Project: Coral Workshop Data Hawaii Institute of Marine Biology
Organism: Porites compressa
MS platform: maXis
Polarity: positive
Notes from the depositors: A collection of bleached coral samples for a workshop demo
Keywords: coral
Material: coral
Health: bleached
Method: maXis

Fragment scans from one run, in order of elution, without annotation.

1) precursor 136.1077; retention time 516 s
95.0754 (I=55);
105.0625 (I=110);
106.0677 (I=116);
107.0794 (I=78);
115.0611 (I=97);
119.0704 (I=131);
119.9581 (I=42);
120.0802 (I=413);
121.0886 (I=1000);
122.0924 (I=137);
128.9847 (I=105);
134.0974 (I=236)

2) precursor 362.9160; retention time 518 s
90.9754 (I=423);
149.0240 (I=675);
158.9645 (I=1000);
159.1314 (I=559);
176.9732 (I=639);
191.0687 (I=594);
191.1375 (I=513);
218.9585 (I=171);
226.9489 (I=279);
233.1275 (I=784);
294.0887 (I=450);
300.8830 (I=901);
318.2016 (I=522);
323.1195 (I=414);
361.1572 (I=441);
361.2601 (I=531);
361.3577 (I=594)

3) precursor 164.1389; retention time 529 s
117.0572 (I=110);
118.0649 (I=108);
120.0821 (I=262);
121.0811 (I=117);
133.0761 (I=101);
134.0744 (I=103);
134.0967 (I=652);
135.1044 (I=1000);
136.0635 (I=94);
136.1084 (I=170);
136.1634 (I=47);
141.0508 (I=96);
147.1087 (I=123);
148.0879 (I=141);
148.1114 (I=249);
149.1204 (I=435);
162.1281 (I=132);
164.1405 (I=182)

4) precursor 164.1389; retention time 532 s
90.9981 (I=150);
94.0785 (I=158);
103.1333 (I=112);
106.0664 (I=150);
108.0825 (I=145);
110.0675 (I=191);
120.0806 (I=511);
121.8794 (I=49);
122.0958 (I=148);
126.9672 (I=96);
133.0736 (I=107);
134.0976 (I=596);
134.9189 (I=52);
135.1051 (I=1000);
148.1095 (I=699);
149.1194 (I=372);
153.0793 (I=156);
164.1427 (I=243)

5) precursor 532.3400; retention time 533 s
107.9668 (I=916);
157.0845 (I=704);
200.9511 (I=578);
226.9512 (I=592);
241.9086 (I=676);
258.9027 (I=338);
264.9385 (I=380);
269.2317 (I=324);
270.8080 (I=352);
310.9236 (I=451);
314.9228 (I=549);
319.1574 (I=676);
323.1447 (I=733);
327.9024 (I=746);
330.8822 (I=493);
330.9112 (I=1000);
362.9182 (I=676);
381.2942 (I=620);
397.1439 (I=254);
397.1716 (I=592);
397.2946 (I=380);
405.2719 (I=704);
417.4128 (I=366);
460.3860 (I=338);
463.2172 (I=662);
464.1600 (I=352);
464.2801 (I=507);
465.2240 (I=465);
473.3507 (I=422);
489.4981 (I=225);
529.4108 (I=380);
530.4049 (I=733)

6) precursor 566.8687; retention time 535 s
135.0786 (I=86);
140.9562 (I=86);
158.9628 (I=240);
210.9062 (I=60);
217.0956 (I=77);
226.9524 (I=1000);
227.9606 (I=54);
228.9622 (I=71);
233.1156 (I=73);
235.0888 (I=81);
238.0058 (I=45);
265.1589 (I=64);
294.9377 (I=67);
307.1522 (I=74);
315.1844 (I=61);
316.2310 (I=60);
323.1771 (I=61);
362.8539 (I=60);
363.0700 (I=77);
406.8441 (I=112);
421.3010 (I=54);
442.8815 (I=74);
450.8580 (I=52);
491.3582 (I=64);
499.3265 (I=60);
503.2387 (I=90);
504.2460 (I=55);
505.2810 (I=80);
532.3566 (I=65);
533.3610 (I=76);
537.2703 (I=68);
564.2581 (I=64);
565.1438 (I=54);
565.2763 (I=52);
565.3493 (I=55)

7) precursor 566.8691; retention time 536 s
121.1009 (I=190);
122.0313 (I=199);
145.0976 (I=179);
154.9592 (I=144);
158.9647 (I=1000);
226.9527 (I=726);
237.1071 (I=112);
237.1378 (I=141);
239.0852 (I=98);
247.1463 (I=225);
275.2014 (I=199);
286.0729 (I=95);
291.9157 (I=107);
296.8704 (I=98);
315.1951 (I=69);
346.1543 (I=147);
353.2589 (I=107);
353.2963 (I=135);
367.2345 (I=115);
367.2878 (I=135);
393.3064 (I=121);
437.1832 (I=167);
437.2540 (I=130);
466.8269 (I=92);
467.2398 (I=133);
504.2440 (I=161);
505.2947 (I=121);
532.3414 (I=153);
565.2638 (I=158)

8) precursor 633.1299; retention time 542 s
121.0636 (I=150);
158.9673 (I=130);
195.0842 (I=118);
226.9534 (I=1000);
227.0331 (I=98);
233.0610 (I=108);
234.8936 (I=132);
292.1333 (I=174);
292.9162 (I=108);
294.8609 (I=132);
294.9458 (I=142);
295.9418 (I=150);
298.9175 (I=123);
301.8943 (I=113);
327.1463 (I=152);
329.2338 (I=108);
335.1134 (I=127);
339.2905 (I=150);
349.1042 (I=100);
360.8892 (I=137);
362.9345 (I=103);
363.9239 (I=150);
377.1747 (I=98);
388.8355 (I=118);
394.0883 (I=103);
423.3093 (I=98);
425.2523 (I=118);
430.9100 (I=132);
458.8930 (I=98);
467.3473 (I=98);
476.8778 (I=103);
625.3079 (I=125);
629.9098 (I=123);
630.4693 (I=125);
631.3591 (I=103);
631.4519 (I=201)

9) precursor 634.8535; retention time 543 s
132.9843 (I=60);
158.9632 (I=151);
218.9263 (I=74);
226.9537 (I=1000);
277.1692 (I=87);
282.8940 (I=43);
294.9383 (I=128);
301.2065 (I=77);
309.1400 (I=77);
309.2240 (I=82);
310.2117 (I=66);
320.1645 (I=99);
339.3380 (I=90);
362.8605 (I=57);
379.2453 (I=49);
392.9669 (I=43);
404.8074 (I=70);
434.8974 (I=66);
465.1770 (I=74);
484.9122 (I=65);
497.2253 (I=40);
520.8191 (I=66);
521.2507 (I=45);
521.2916 (I=49);
522.2644 (I=82);
529.8690 (I=66);
537.3856 (I=49);
574.3119 (I=79);
615.4879 (I=42);
625.5864 (I=40);
631.4708 (I=71);
631.6790 (I=42);
633.1572 (I=207)

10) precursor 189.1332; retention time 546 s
101.9644 (I=110);
105.9495 (I=166);
106.9186 (I=110);
119.0680 (I=152);
133.0850 (I=157);
134.0964 (I=1000);
135.1015 (I=112);
148.1081 (I=101);
149.1224 (I=146);
150.1167 (I=143);
158.1011 (I=202);
159.0961 (I=132);
160.1068 (I=146);
161.1233 (I=146);
171.1001 (I=112);
173.1026 (I=191)

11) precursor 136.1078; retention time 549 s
91.0532 (I=55);
95.9836 (I=51);
105.0705 (I=83);
106.0645 (I=124);
107.0700 (I=56);
107.0937 (I=59);
108.9408 (I=49);
118.0625 (I=43);
119.9470 (I=68);
120.0451 (I=55);
120.0819 (I=712);
121.0888 (I=1000);
123.0880 (I=42);
134.0975 (I=178)

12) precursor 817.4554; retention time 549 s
124.0465 (I=555);
135.0068 (I=625);
226.9518 (I=555);
235.1556 (I=791);
242.9247 (I=778);
251.1069 (I=694);
295.1578 (I=583);
336.9259 (I=555);
352.8918 (I=597);
362.9292 (I=750);
405.8406 (I=1000);
406.9467 (I=708);
408.2537 (I=625);
420.8839 (I=681);
422.9401 (I=653);
431.2894 (I=778);
461.2870 (I=639);
473.2809 (I=555);
474.9146 (I=555);
481.2242 (I=528);
488.8813 (I=611);
515.2604 (I=806);
543.2807 (I=583);
545.3030 (I=681);
603.3619 (I=570);
631.4830 (I=514);
650.2902 (I=597);
683.8942 (I=681);
687.8397 (I=694);
730.8697 (I=750);
746.5347 (I=542);
752.8933 (I=570);
759.5044 (I=597);
768.5314 (I=528);
812.9338 (I=861);
814.5710 (I=583)
